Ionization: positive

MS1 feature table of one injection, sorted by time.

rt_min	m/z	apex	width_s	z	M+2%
4.80	115.968	1.2e1	4	-	-
4.83	758.325	7.1e0	4	-	-
4.84	1656.385	5.1e0	3	-	-
4.85	854.145	3.3e1	3	-	-
4.85	147.050	3.0e1	3	-	-
4.85	678.097	2.4e1	3	-	-
4.85	839.169	9.1e0	3	-	-
4.85	141.960	2.9e1	7	-	-
4.85	797.682	2.2e1	4	-	-
4.85	777.300	1.3e1	5	-	-
4.85	833.224	1.3e1	2	-	-
4.85	114.976	7.5e0	9	-	-
4.87	413.073	2.4e1	5	-	-
4.88	827.147	1.9e1	4	-	-
4.88	143.965	8.1e0	6	-	-
4.88	798.678	7.1e0	5	-	-
4.88	139.023	4.1e0	5	-	-
4.89	385.140	3.1e1	4	-	-
4.89	414.071	1.7e1	4	-	-
4.89	776.645	1.0e1	6	-	-
4.89	946.298	7.1e0	3	-	-
4.89	117.936	5.1e0	5	-	-
4.90	156.967	9.1e0	6	-	-
4.90	405.082	7.1e0	3	-	-
4.90	111.986	1.9e1	9	-	-
4.90	102.092	6.1e0	4	-	-
4.93	171.993	1.5e1	6	-	-
4.93	100.510	1.1e1	6	-	-
4.94	158.011	1.4e1	6	-	-
4.95	207.070	2.8e1	4	-	-
4.95	516.171	1.6e1	3	-	-
4.95	251.193	1.3e1	4	-	-
4.96	130.010	8.1e0	5	-	-
4.96	112.984	4.1e0	4	-	-
4.96	594.275	1.5e1	5	-	-
4.96	698.437	4.1e0	4	-	-
4.97	577.171	3.2e1	7	-	-
4.97	581.163	7.1e0	5	-	-
4.97	129.047	2.0e0	3	-	-
4.98	159.971	1.0e1	8	-	-
